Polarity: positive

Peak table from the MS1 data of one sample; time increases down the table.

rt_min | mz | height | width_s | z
17.28 | 420.349 | 1.2e2 | 18 | -
17.28 | 541.557 | 1.0e2 | 4 | -
17.28 | 472.392 | 9.7e1 | 16 | -
17.28 | 399.309 | 9.5e1 | 6 | -
17.28 | 745.586 | 7.5e1 | 5 | -
17.28 | 717.568 | 7.1e1 | 4 | -
17.28 | 428.416 | 7.0e1 | 5 | -
17.28 | 470.376 | 5.9e1 | 3 | -
17.28 | 723.616 | 5.9e1 | 3 | -
17.28 | 416.317 | 5.6e1 | 12 | -
17.28 | 404.323 | 5.1e1 | 8 | -
17.28 | 1072.943 | 4.7e1 | 4 | -
17.28 | 597.504 | 1.3e2 | 4 | -
17.28 | 697.600 | 1.3e2 | 11 | -
17.28 | 651.657 | 1.2e2 | 10 | -
17.28 | 352.309 | 6.2e1 | 5 | -
17.29 | 465.411 | 1.8e2 | 4 | -
17.29 | 726.645 | 1.5e2 | 7 | -
17.29 | 699.605 | 1.4e2 | 9 | -
17.29 | 698.219 | 1.2e2 | 8 | 1
17.29 | 702.535 | 1.1e2 | 3 | -
17.29 | 694.605 | 8.9e1 | 4 | -
17.29 | 458.367 | 7.8e1 | 9 | -
17.30 | 647.618 | 1.8e2 | 5 | -
17.30 | 671.588 | 1.6e2 | 8 | -
17.30 | 449.379 | 1.4e2 | 4 | -
17.30 | 665.661 | 1.3e2 | 7 | -
17.30 | 706.691 | 1.2e2 | 8 | -
17.30 | 500.418 | 1.2e2 | 11 | -
17.30 | 691.679 | 1.0e2 | 3 | -
17.30 | 570.601 | 8.6e1 | 4 | -
17.30 | 732.726 | 5.8e1 | 4 | -
17.31 | 633.611 | 1.8e2 | 4 | -
17.31 | 583.594 | 1.4e2 | 5 | -
17.31 | 471.370 | 1.2e2 | 29 | -
17.31 | 653.545 | 1.0e2 | 9 | -
17.31 | 469.362 | 8.1e1 | 5 | -
17.31 | 497.387 | 6.5e1 | 6 | -
17.31 | 402.295 | 6.2e1 | 4 | -
17.32 | 501.415 | 1.5e2 | 16 | -
17.32 | 680.594 | 8.4e1 | 5 | -
17.32 | 455.354 | 7.9e1 | 3 | -
17.32 | 704.543 | 7.0e1 | 7 | -
17.33 | 484.484 | 1.2e2 | 10 | -
17.33 | 425.383 | 1.2e2 | 8 | -
17.33 | 429.321 | 1.2e2 | 18 | -
17.33 | 539.421 | 6.8e1 | 7 | -
17.33 | 950.732 | 5.3e1 | 4 | -
17.34 | 443.338 | 1.2e2 | 35 | -
17.34 | 639.652 | 1.0e2 | 10 | -
17.34 | 732.717 | 7.1e1 | 5 | -
17.34 | 760.590 | 6.9e1 | 7 | -
17.34 | 354.298 | 6.7e1 | 2 | -
17.34 | 575.527 | 1.8e2 | 3 | -
17.34 | 497.481 | 1.5e2 | 8 | -
17.34 | 645.607 | 1.4e2 | 5 | -
17.34 | 704.701 | 1.3e2 | 8 | -
17.34 | 409.353 | 1.1e2 | 15 | -
17.34 | 425.378 | 1.1e2 | 7 | -
17.34 | 948.725 | 8.7e1 | 8 | -
17.34 | 689.677 | 8.6e1 | 4 | -
17.34 | 556.582 | 7.9e1 | 4 | -
17.34 | 525.412 | 7.8e1 | 8 | -
17.34 | 403.304 | 7.1e1 | 9 | -
17.34 | 934.716 | 6.9e1 | 6 | -
17.34 | 384.351 | 6.5e1 | 16 | -
17.35 | 393.324 | 1.6e2 | 4 | -
17.35 | 702.546 | 1.5e2 | 3 | -
17.35 | 483.456 | 1.4e2 | 6 | -
17.35 | 394.344 | 1.1e2 | 29 | -
17.35 | 381.325 | 1.0e2 | 9 | -
17.35 | 680.695 | 1.0e2 | 3 | -
17.35 | 909.662 | 9.6e1 | 4 | -
17.35 | 918.698 | 9.5e1 | 11 | -
17.35 | 392.315 | 7.9e1 | 15 | -
17.35 | 728.698 | 7.4e1 | 8 | -
17.36 | 587.526 | 1.7e2 | 6 | -
17.36 | 527.430 | 1.6e2 | 19 | -
17.36 | 407.334 | 1.5e2 | 7 | -
17.36 | 459.362 | 1.5e2 | 3 | -
17.36 | 688.532 | 1.1e2 | 4 | -
17.36 | 426.404 | 1.1e2 | 15 | -
17.36 | 689.665 | 1.0e2 | 5 | -
17.36 | 542.565 | 9.4e1 | 40 | -
17.36 | 661.494 | 7.8e1 | 6 | -
17.36 | 367.313 | 6.2e1 | 8 | -
17.37 | 513.417 | 1.6e2 | 9 | -
17.37 | 904.702 | 1.5e2 | 8 | 1
17.37 | 661.511 | 9.4e1 | 4 | -
17.37 | 441.417 | 7.7e1 | 4 | -
17.37 | 413.383 | 7.6e1 | 10 | -
17.38 | 393.318 | 1.3e2 | 5 | -
17.38 | 665.671 | 1.3e2 | 26 | -
17.38 | 533.365 | 7.1e1 | 5 | -
17.39 | 489.414 | 1.8e2 | 8 | -
17.39 | 672.636 | 1.8e2 | 9 | -
17.39 | 543.453 | 1.7e2 | 8 | -
17.39 | 666.675 | 1.6e2 | 9 | -
17.39 | 865.627 | 1.1e2 | 4 | -
17.39 | 653.674 | 9.3e1 | 17 | -
